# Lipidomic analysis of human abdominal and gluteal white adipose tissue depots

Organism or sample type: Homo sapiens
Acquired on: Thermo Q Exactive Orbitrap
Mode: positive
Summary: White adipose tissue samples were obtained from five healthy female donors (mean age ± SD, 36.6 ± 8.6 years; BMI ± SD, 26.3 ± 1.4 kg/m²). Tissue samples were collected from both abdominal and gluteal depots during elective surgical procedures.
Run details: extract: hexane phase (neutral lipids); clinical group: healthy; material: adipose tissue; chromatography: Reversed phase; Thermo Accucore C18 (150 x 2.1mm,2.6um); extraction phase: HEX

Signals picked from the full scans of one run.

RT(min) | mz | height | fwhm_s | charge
14.25 | 546.832 | 9.8e4 | 144 | -
14.25 | 268.199 | 9.6e4 | 107 | -
14.25 | 372.167 | 9.5e4 | 70 | -
14.25 | 659.984 | 8.7e4 | 45 | -
14.25 | 301.901 | 8.7e4 | 88 | -
14.29 | 620.599 | 6.1e5 | 11 | -
14.29 | 758.631 | 3.1e5 | 53 | 1
14.29 | 928.762 | 2.9e5 | 51 | 1
14.29 | 858.721 | 1.7e5 | 78 | 1
14.29 | 549.920 | 1.1e5 | 24 | -
14.34 | 863.676 | 1.4e5 | 61 | -
14.34 | 278.894 | 7.7e4 | 21 | -
14.38 | 559.518 | 1.1e5 | 110 | -
14.43 | 782.584 | 9.4e5 | 11 | 1
14.43 | 765.557 | 5.4e5 | 11 | -
14.43 | 787.539 | 4.7e5 | 11 | -
14.43 | 451.231 | 3.1e5 | 209 | 1
14.43 | 302.145 | 1.7e5 | 144 | -
14.43 | 369.888 | 1.6e5 | 384 | -
14.43 | 642.568 | 1.1e5 | 19 | -
14.43 | 385.211 | 8.8e4 | 45 | -
14.43 | 454.294 | 8.4e4 | 24 | -
14.47 | 393.299 | 5.3e5 | 150 | -
14.47 | 673.538 | 1.5e5 | 40 | -
14.47 | 417.346 | 9.4e4 | 112 | -
14.52 | 538.399 | 1.0e5 | 80 | -
14.52 | 385.155 | 7.3e4 | 27 | -
14.56 | 694.600 | 2.9e5 | 43 | 1
14.61 | 720.615 | 2.1e5 | 27 | 1
14.61 | 725.571 | 1.5e5 | 18 | -
14.65 | 301.142 | 8.9e5 | 150 | -
14.65 | 666.605 | 5.6e5 | 13 | 1
14.65 | 671.560 | 4.8e5 | 13 | -
14.65 | 699.555 | 2.0e5 | 35 | 1
14.70 | 437.876 | 2.5e5 | 386 | -
14.70 | 933.719 | 1.2e5 | 32 | -
14.70 | 283.227 | 9.8e4 | 80 | -
14.74 | 825.659 | 1.3e5 | 13 | -
14.74 | 782.687 | 1.3e5 | 40 | -
14.74 | 391.108 | 7.9e4 | 29 | -
14.78 | 815.673 | 2.5e5 | 45 | 1
14.78 | 811.642 | 1.5e5 | 27 | -
14.78 | 884.737 | 1.5e5 | 59 | -
14.78 | 298.246 | 1.1e5 | 292 | -
14.78 | 291.196 | 1.1e5 | 260 | -
14.78 | 429.261 | 8.7e4 | 18 | -
14.78 | 877.736 | 7.8e4 | 18 | -
14.83 | 703.529 | 7.6e5 | 45 | 1
14.83 | 677.513 | 4.1e5 | 19 | 1
14.83 | 508.546 | 2.6e5 | 11 | -
14.83 | 789.601 | 1.9e5 | 37 | -
14.83 | 889.692 | 1.5e5 | 54 | 1
14.83 | 415.107 | 8.6e4 | 40 | -
14.87 | 784.644 | 2.4e5 | 21 | 1
14.87 | 394.302 | 1.4e5 | 123 | -
14.87 | 799.644 | 1.0e5 | 13 | -
14.87 | 377.327 | 7.6e4 | 37 | -
14.92 | 654.617 | 1.1e6 | 13 | 1
14.92 | 638.657 | 5.4e5 | 13 | 1
14.92 | 763.587 | 1.9e5 | 48 | -
14.96 | 834.720 | 1.1e6 | 45 | 1
14.96 | 634.615 | 4.0e5 | 13 | -
14.96 | 469.330 | 1.4e5 | 128 | -
14.96 | 281.212 | 8.7e4 | 40 | -
15.01 | 839.675 | 1.0e6 | 37 | 1
15.01 | 808.704 | 6.2e5 | 21 | 1
15.01 | 813.659 | 5.3e5 | 19 | 1
15.01 | 855.648 | 1.5e5 | 32 | -
15.01 | 915.707 | 1.4e5 | 45 | 1
15.01 | 349.061 | 1.1e5 | 107 | -
15.01 | 922.772 | 9.0e4 | 16 | -
15.01 | 527.405 | 8.8e4 | 11 | -
15.01 | 289.274 | 8.3e4 | 64 | -
15.01 | 446.889 | 8.2e4 | 54 | -
15.05 | 881.663 | 1.6e5 | 43 | 1
15.05 | 256.264 | 1.1e5 | 297 | -
15.10 | 729.545 | 1.2e6 | 29 | 1
15.10 | 619.529 | 5.4e5 | 13 | 1
15.10 | 737.648 | 5.0e5 | 32 | 1
15.10 | 614.572 | 2.5e5 | 13 | -
15.10 | 637.971 | 1.1e5 | 29 | -
15.10 | 779.659 | 1.0e5 | 59 | -
15.10 | 702.539 | 9.4e4 | 64 | -
15.14 | 860.735 | 1.2e6 | 48 | 1
15.14 | 906.260 | 1.2e6 | 13 | 1
15.14 | 865.691 | 1.1e6 | 45 | 1
15.14 | 904.761 | 1.1e6 | 43 | 1
15.14 | 909.719 | 4.9e5 | 35 | 1
15.14 | 655.572 | 9.3e4 | 53 | -
15.14 | 483.342 | 8.6e4 | 37 | -
15.14 | 515.414 | 8.0e4 | 24 | -
15.19 | 648.630 | 4.4e5 | 13 | -
15.23 | 878.745 | 5.6e5 | 29 | 1
15.23 | 883.705 | 2.4e5 | 21 | 1
15.23 | 778.656 | 2.0e5 | 137 | -
15.27 | 930.777 | 1.2e6 | 27 | 1
15.27 | 755.560 | 8.8e5 | 29 | 1
15.27 | 781.576 | 5.9e5 | 24 | -
15.27 | 935.734 | 5.5e5 | 24 | 1
15.27 | 852.729 | 1.9e5 | 40 | -
15.27 | 716.579 | 1.2e5 | 27 | -
15.27 | 272.945 | 1.1e5 | 289 | -
15.27 | 476.330 | 9.5e4 | 45 | -
15.32 | 853.731 | 2.2e5 | 48 | -
15.32 | 364.343 | 9.5e4 | 270 | -
15.36 | 799.642 | 1.8e5 | 16 | -
15.36 | 550.418 | 9.8e4 | 16 | -
15.36 | 488.360 | 9.7e4 | 118 | -
15.36 | 804.672 | 9.6e4 | 37 | -
15.36 | 255.160 | 9.4e4 | 297 | -
15.41 | 794.687 | 2.2e5 | 24 | 1
15.41 | 412.854 | 1.0e5 | 139 | -
15.41 | 427.847 | 9.7e4 | 112 | -
15.45 | 425.135 | 2.1e5 | 557 | -
15.45 | 324.217 | 1.3e5 | 308 | -
15.50 | 696.615 | 1.1e6 | 40 | 1
15.50 | 701.570 | 7.8e5 | 37 | 1
15.50 | 807.591 | 4.3e5 | 24 | 1
15.50 | 442.302 | 1.1e5 | 126 | -
15.54 | 886.751 | 1.3e6 | 72 | 1
15.54 | 891.707 | 1.1e6 | 70 | 1
15.54 | 335.126 | 7.0e5 | 147 | 1
15.54 | 675.555 | 3.4e5 | 19 | 1
15.54 | 299.111 | 2.5e5 | 196 | -
15.54 | 768.671 | 1.5e5 | 16 | -
15.54 | 815.699 | 1.4e5 | 11 | -
15.54 | 717.543 | 1.3e5 | 32 | -
15.54 | 385.210 | 8.7e4 | 19 | -
15.59 | 782.582 | 5.7e5 | 13 | 1
15.59 | 787.540 | 3.7e5 | 11 | -
15.59 | 954.777 | 2.9e5 | 75 | 1
15.59 | 784.646 | 2.3e5 | 21 | 1
15.59 | 789.601 | 1.6e5 | 16 | -
15.59 | 836.679 | 1.4e5 | 21 | -
15.59 | 907.678 | 1.3e5 | 64 | -
15.59 | 849.738 | 1.3e5 | 13 | -
15.59 | 827.675 | 1.3e5 | 24 | -
15.59 | 959.734 | 1.2e5 | 43 | -
15.59 | 308.280 | 9.7e4 | 134 | -
15.59 | 593.945 | 9.7e4 | 27 | -
15.59 | 909.790 | 9.6e4 | 11 | -
15.59 | 854.735 | 9.4e4 | 24 | -
15.59 | 411.120 | 9.0e4 | 19 | -
15.63 | 648.630 | 1.2e6 | 11 | 1
15.63 | 414.270 | 1.1e6 | 142 | -
15.63 | 670.611 | 8.6e5 | 8 | 1
15.63 | 622.615 | 6.2e5 | 13 | -
15.63 | 644.597 | 4.3e5 | 13 | -
15.63 | 441.298 | 3.4e5 | 155 | -
15.63 | 269.227 | 2.7e5 | 19 | -
15.63 | 822.719 | 1.2e5 | 48 | -
15.63 | 841.634 | 1.1e5 | 16 | -
15.68 | 505.864 | 1.8e5 | 482 | -
15.68 | 354.895 | 1.3e5 | 241 | -
15.72 | 818.637 | 5.7e5 | 46 | -
15.72 | 425.216 | 2.1e5 | 196 | -
15.72 | 627.540 | 9.7e4 | 45 | -
15.76 | 722.630 | 1.2e6 | 37 | 1
15.76 | 536.439 | 1.1e6 | 24 | 1
15.76 | 727.586 | 8.4e5 | 32 | 1
15.76 | 833.607 | 2.9e5 | 43 | 1
15.76 | 743.560 | 1.7e5 | 29 | -
15.76 | 415.273 | 1.6e5 | 131 | -
15.76 | 767.658 | 1.1e5 | 40 | -
15.81 | 810.662 | 4.0e5 | 11 | -
15.81 | 815.618 | 2.5e5 | 13 | -
15.81 | 536.167 | 1.4e5 | 21 | -
15.81 | 900.766 | 1.2e5 | 19 | -
15.81 | 710.594 | 1.1e5 | 29 | -
15.81 | 739.628 | 1.0e5 | 21 | -
15.81 | 531.409 | 1.0e5 | 21 | -
15.81 | 342.869 | 1.0e5 | 56 | -
15.81 | 674.413 | 9.3e4 | 11 | -
15.85 | 420.886 | 4.5e5 | 400 | -
15.85 | 556.861 | 2.3e5 | 386 | -
15.85 | 251.001 | 1.5e5 | 225 | -
15.85 | 369.429 | 9.4e4 | 16 | -
15.90 | 779.617 | 3.6e5 | 35 | 1
15.90 | 775.665 | 3.6e5 | 38 | -
15.90 | 422.883 | 1.6e5 | 389 | -
15.90 | 256.963 | 1.2e5 | 286 | -
15.94 | 853.690 | 1.9e5 | 56 | 1
15.94 | 573.851 | 1.5e5 | 335 | -
15.99 | 843.704 | 1.5e6 | 27 | 1
15.99 | 748.646 | 9.2e5 | 40 | 1
15.99 | 912.767 | 9.2e5 | 56 | 1
15.99 | 917.722 | 7.5e5 | 59 | 1
15.99 | 810.718 | 6.1e5 | 43 | 1
15.99 | 642.617 | 5.9e5 | 11 | 1
15.99 | 753.602 | 5.9e5 | 37 | 1
15.99 | 815.672 | 4.8e5 | 27 | 1
15.99 | 634.651 | 3.0e5 | 11 | -
15.99 | 943.738 | 2.6e5 | 43 | 1
15.99 | 938.784 | 2.5e5 | 54 | 1
15.99 | 583.880 | 1.9e5 | 455 | -
15.99 | 859.675 | 1.4e5 | 11 | -
16.03 | 805.632 | 1.9e5 | 40 | -
16.03 | 822.719 | 1.9e5 | 16 | -
16.08 | 980.279 | 6.9e5 | 11 | -
16.08 | 981.279 | 6.8e5 | 11 | 1
16.08 | 812.732 | 4.8e5 | 16 | 1
16.08 | 911.703 | 3.9e5 | 11 | -
16.08 | 817.688 | 3.1e5 | 11 | 1
16.08 | 493.426 | 2.4e5 | 24 | -
16.08 | 773.545 | 1.6e5 | 70 | -
16.08 | 275.259 | 1.3e5 | 329 | -
16.08 | 829.729 | 1.2e5 | 19 | -
16.12 | 855.745 | 4.2e5 | 24 | -
16.12 | 874.750 | 3.9e5 | 22 | 1
16.12 | 447.905 | 3.6e5 | 392 | -
16.12 | 467.410 | 3.4e5 | 11 | -
16.12 | 879.705 | 2.9e5 | 22 | 1
16.12 | 410.857 | 1.6e5 | 332 | -
16.12 | 872.772 | 1.6e5 | 357 | -
16.12 | 809.706 | 1.5e5 | 19 | -
16.12 | 665.461 | 1.2e5 | 46 | -
16.17 | 705.544 | 1.1e6 | 16 | 1
16.17 | 817.633 | 9.6e5 | 48 | -
16.17 | 843.648 | 8.4e5 | 35 | 1
16.17 | 774.661 | 5.6e5 | 48 | -
16.17 | 780.671 | 3.2e5 | 41 | 1
16.17 | 465.394 | 2.5e5 | 35 | -
16.17 | 521.457 | 2.2e5 | 27 | -
16.17 | 960.823 | 1.6e5 | 19 | -
16.21 | 937.750 | 9.4e5 | 19 | 1
16.21 | 883.679 | 7.5e5 | 24 | 1
16.21 | 439.380 | 2.8e5 | 24 | -
16.21 | 848.735 | 2.6e5 | 59 | -
16.21 | 801.682 | 2.5e5 | 43 | -
16.21 | 519.441 | 2.4e5 | 11 | -
16.21 | 754.654 | 2.3e5 | 21 | -
16.21 | 311.930 | 2.0e5 | 386 | -
16.21 | 490.870 | 1.1e5 | 254 | -
16.25 | 935.709 | 6.3e5 | 19 | 1
16.25 | 835.604 | 3.2e5 | 13 | 1
16.25 | 859.622 | 2.2e5 | 41 | -
16.25 | 786.595 | 2.0e5 | 11 | -
16.25 | 767.689 | 1.9e5 | 32 | -
16.25 | 674.411 | 1.3e5 | 21 | -
16.30 | 911.735 | 1.3e6 | 19 | 1
16.30 | 636.629 | 4.1e5 | 14 | -
16.30 | 857.664 | 3.5e5 | 21 | 1
16.30 | 927.704 | 2.4e5 | 16 | -
16.30 | 736.591 | 1.8e5 | 19 | -
16.30 | 826.579 | 1.4e5 | 14 | -
16.30 | 257.190 | 1.3e5 | 22 | -
16.30 | 640.587 | 1.2e5 | 16 | -
16.35 | 909.694 | 1.1e6 | 41 | 1
16.35 | 880.759 | 5.7e5 | 43 | -
16.35 | 881.762 | 5.6e5 | 49 | 1
16.35 | 982.806 | 2.6e5 | 27 | 1
16.35 | 491.410 | 2.0e5 | 16 | -
16.35 | 529.462 | 1.8e5 | 11 | -
16.35 | 461.327 | 1.6e5 | 35 | -
16.35 | 793.707 | 1.4e5 | 27 | -
16.35 | 265.217 | 1.3e5 | 356 | -
16.39 | 437.363 | 2.4e5 | 27 | -
16.39 | 527.435 | 1.6e5 | 319 | -
16.44 | 800.677 | 4.9e5 | 43 | -
16.44 | 798.661 | 4.2e5 | 14 | -
16.44 | 806.687 | 4.1e5 | 41 | 1
16.44 | 861.622 | 2.9e5 | 14 | -
16.44 | 463.378 | 2.4e5 | 14 | -
16.44 | 280.163 | 1.6e5 | 394 | -
16.44 | 268.212 | 1.3e5 | 33 | -
16.44 | 655.337 | 1.2e5 | 22 | -
16.48 | 956.791 | 7.6e5 | 43 | 1
16.48 | 830.686 | 1.9e5 | 27 | -
16.48 | 696.614 | 1.9e5 | 11 | -
16.48 | 388.342 | 1.3e5 | 35 | -
16.53 | 857.713 | 2.7e5 | 62 | -
16.53 | 634.877 | 2.1e5 | 290 | -
16.53 | 523.473 | 1.9e5 | 41 | -
16.57 | 762.589 | 2.9e5 | 35 | -
16.57 | 853.766 | 2.9e5 | 33 | -
16.57 | 961.749 | 2.6e5 | 35 | 1
16.57 | 702.865 | 1.4e5 | 290 | -
16.62 | 656.632 | 9.2e5 | 14 | 1
16.62 | 785.595 | 6.0e5 | 41 | -
16.62 | 279.232 | 5.9e5 | 998 | -
16.62 | 930.815 | 5.1e5 | 19 | 1
16.62 | 770.626 | 4.8e5 | 38 | -
16.62 | 935.767 | 3.1e5 | 11 | -
16.62 | 958.803 | 2.8e5 | 62 | 1
16.62 | 887.637 | 2.4e5 | 19 | -
16.62 | 270.978 | 2.1e5 | 343 | -
16.62 | 838.627 | 1.9e5 | 11 | -
16.62 | 692.836 | 1.5e5 | 223 | -
16.66 | 864.708 | 1.6e6 | 41 | 1
16.66 | 869.664 | 6.7e5 | 41 | 1
16.66 | 832.702 | 4.8e5 | 30 | 1
16.66 | 855.703 | 4.0e5 | 41 | -
16.66 | 423.200 | 3.6e5 | 228 | -
16.66 | 344.228 | 1.2e5 | 19 | -
16.71 | 890.725 | 1.1e6 | 27 | 1
16.71 | 817.633 | 1.1e6 | 16 | 1
16.71 | 876.765 | 1.0e6 | 60 | 1
16.71 | 902.781 | 8.6e5 | 30 | 1
16.71 | 881.720 | 7.5e5 | 49 | -
16.71 | 907.736 | 5.6e5 | 27 | -
16.71 | 921.695 | 5.1e5 | 30 | 1
16.71 | 895.681 | 4.4e5 | 22 | 1
16.71 | 540.470 | 4.1e5 | 25 | 1
16.71 | 488.873 | 3.6e5 | 386 | -
16.71 | 833.607 | 2.8e5 | 14 | -
16.71 | 885.639 | 1.8e5 | 16 | -
16.71 | 624.848 | 1.8e5 | 226 | -
16.71 | 853.712 | 1.5e5 | 16 | -
16.71 | 267.172 | 1.5e5 | 392 | -
16.71 | 312.326 | 1.3e5 | 19 | -
16.75 | 745.575 | 5.2e5 | 19 | 1
16.75 | 901.807 | 1.3e5 | 19 | -
16.80 | 362.927 | 7.7e5 | 405 | -
16.80 | 294.939 | 3.1e5 | 383 | -
16.80 | 565.604 | 2.8e5 | 11 | -
16.80 | 379.917 | 2.8e5 | 554 | -
16.80 | 766.655 | 1.9e5 | 22 | -
16.80 | 273.185 | 1.3e5 | 38 | -
16.85 | 536.438 | 1.3e6 | 19 | 1
16.85 | 703.585 | 1.1e6 | 19 | 1
16.85 | 430.915 | 8.9e5 | 397 | -
16.85 | 327.009 | 7.4e5 | 391 | -
16.85 | 797.607 | 5.9e5 | 27 | 1
16.85 | 498.902 | 5.3e5 | 319 | -
16.85 | 352.898 | 3.9e5 | 392 | -
16.85 | 566.890 | 3.4e5 | 375 | -
16.85 | 719.559 | 2.1e5 | 27 | -
16.85 | 505.864 | 1.5e5 | 35 | -
16.85 | 256.962 | 1.4e5 | 27 | -
16.85 | 493.122 | 1.3e5 | 27 | -
16.89 | 650.645 | 9.0e5 | 11 | 1
16.89 | 327.078 | 8.1e5 | 405 | -
16.89 | 732.617 | 6.3e5 | 14 | -
16.89 | 771.591 | 5.8e5 | 33 | 1
16.89 | 672.627 | 4.8e5 | 11 | -
16.89 | 840.771 | 2.9e5 | 11 | -
16.89 | 831.649 | 1.8e5 | 44 | -
16.89 | 410.857 | 1.4e5 | 38 | -
16.94 | 861.637 | 1.6e6 | 38 | 1
16.94 | 329.006 | 7.2e5 | 446 | -
16.94 | 1054.297 | 6.5e5 | 11 | 1
16.94 | 940.797 | 6.3e5 | 65 | 1
16.94 | 945.752 | 4.1e5 | 60 | -
16.94 | 827.697 | 2.3e5 | 38 | -
16.94 | 354.895 | 1.1e5 | 14 | -
16.98 | 622.650 | 4.0e5 | 14 | -
16.98 | 331.003 | 2.9e5 | 390 | -
16.98 | 936.814 | 2.1e5 | 43 | -
17.03 | 807.648 | 1.5e6 | 30 | 1
17.03 | 913.668 | 1.2e6 | 16 | 1
17.03 | 916.741 | 1.1e6 | 35 | 1
17.03 | 913.723 | 6.2e5 | 32 | 1
17.03 | 885.694 | 5.6e5 | 37 | 1
17.03 | 823.623 | 3.5e5 | 24 | 1
17.03 | 830.687 | 2.6e5 | 21 | 1
17.03 | 738.625 | 1.9e5 | 22 | -
17.03 | 926.780 | 1.7e5 | 24 | -
17.03 | 259.133 | 1.6e5 | 16 | -
17.03 | 298.347 | 1.2e5 | 27 | -
17.07 | 887.653 | 1.2e6 | 30 | 1
17.07 | 833.665 | 1.1e6 | 19 | 1
17.07 | 883.777 | 4.0e5 | 35 | -
17.07 | 857.762 | 3.5e5 | 29 | -
17.07 | 887.709 | 2.9e5 | 13 | -
17.07 | 849.636 | 2.0e5 | 13 | -
17.12 | 845.718 | 6.0e5 | 11 | -
17.16 | 942.755 | 1.5e6 | 29 | 1
17.16 | 908.791 | 9.7e5 | 27 | 1
17.16 | 844.707 | 6.3e5 | 11 | -
17.16 | 856.704 | 4.7e5 | 68 | -
17.16 | 859.678 | 4.1e5 | 16 | 1
17.16 | 947.710 | 3.7e5 | 19 | 1
17.16 | 578.523 | 2.2e5 | 13 | -
17.16 | 314.147 | 1.9e5 | 343 | -
17.20 | 937.725 | 1.0e6 | 19 | 1
17.20 | 850.751 | 7.7e5 | 13 | 1
17.20 | 293.211 | 3.6e5 | 1051 | -
17.20 | 502.411 | 1.8e5 | 392 | -
17.20 | 283.227 | 1.5e5 | 19 | -
17.25 | 911.711 | 1.5e6 | 24 | 1
17.25 | 821.741 | 3.2e5 | 29 | -
17.25 | 852.709 | 3.2e5 | 59 | -
17.25 | 724.610 | 2.1e5 | 725 | -
17.25 | 483.409 | 1.9e5 | 70 | -
17.29 | 521.458 | 1.6e6 | 18 | 1
17.29 | 738.730 | 1.4e6 | 16 | 1
17.29 | 808.703 | 1.3e6 | 21 | 1
17.29 | 942.810 | 1.0e6 | 50 | 1
17.29 | 738.607 | 8.9e5 | 16 | -
17.29 | 854.609 | 6.0e5 | 26 | -
17.29 | 828.593 | 4.4e5 | 16 | 1
17.29 | 795.710 | 4.3e5 | 26 | -
17.29 | 801.575 | 2.8e5 | 11 | -
17.29 | 722.637 | 2.2e5 | 16 | -
17.29 | 255.232 | 2.0e5 | 449 | -
17.34 | 790.632 | 1.4e6 | 26 | -
17.34 | 452.323 | 8.5e5 | 473 | 1
17.34 | 864.641 | 8.2e5 | 16 | 1
17.34 | 826.690 | 7.0e5 | 16 | 1
17.34 | 573.489 | 6.9e5 | 13 | -
